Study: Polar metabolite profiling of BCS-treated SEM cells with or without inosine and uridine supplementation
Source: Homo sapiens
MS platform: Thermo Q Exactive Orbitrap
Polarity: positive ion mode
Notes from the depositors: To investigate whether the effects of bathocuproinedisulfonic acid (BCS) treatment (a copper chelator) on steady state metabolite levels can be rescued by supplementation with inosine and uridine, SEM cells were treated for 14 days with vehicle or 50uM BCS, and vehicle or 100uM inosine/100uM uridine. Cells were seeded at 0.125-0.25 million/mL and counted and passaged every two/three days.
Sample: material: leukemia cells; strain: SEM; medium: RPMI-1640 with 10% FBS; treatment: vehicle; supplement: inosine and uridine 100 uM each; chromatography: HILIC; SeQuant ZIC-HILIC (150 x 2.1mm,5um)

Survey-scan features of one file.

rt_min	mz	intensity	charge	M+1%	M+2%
0.09	251.200	6.3e4	-	-	-
0.11	239.106	5.8e4	-	-	-
0.13	404.121	8.3e4	-	-	-
0.13	341.360	7.7e4	-	-	-
0.13	236.201	6.8e4	-	-	-
0.13	161.132	6.2e4	-	-	-
0.15	209.096	8.3e4	-	-	-
0.17	287.090	8.2e4	-	-	-
0.17	165.091	7.8e4	-	-	-
0.17	239.128	6.8e4	-	-	-
0.17	117.102	5.8e4	-	-	-
0.19	147.055	8.4e4	-	-	-
0.19	153.139	5.6e4	-	-	-
0.23	195.186	1.0e5	-	-	-
0.23	223.217	7.6e4	-	-	-
0.25	255.100	1.2e5	-	-	-
0.25	252.102	1.0e5	-	-	-
0.25	102.013	7.1e4	-	-	-
0.25	384.310	7.0e4	-	-	-
0.27	254.108	4.2e5	-	-	-
0.27	167.154	1.3e5	-	-	-
0.27	299.073	9.4e4	-	-	-
0.27	148.060	8.2e4	-	-	-
0.27	403.232	4.9e4	-	-	-
0.29	184.112	9.8e4	-	-	-
0.29	253.216	6.6e4	-	-	-
0.31	156.081	1.6e5	-	-	-
0.31	156.077	5.2e4	-	-	-
0.31	245.175	5.1e4	-	-	-
0.33	146.165	6.3e4	-	-	-
0.33	211.133	4.4e4	-	-	-
0.37	120.044	8.3e4	-	-	-
0.37	286.248	7.8e4	-	-	-
0.37	319.284	5.5e4	-	-	-
0.37	686.437	5.2e4	-	-	-
0.37	211.096	4.5e4	-	-	-
0.39	145.076	1.9e5	-	-	-
0.39	294.206	5.9e4	-	-	-
0.39	173.201	5.6e4	-	-	-
0.39	682.422	4.6e4	-	-	-
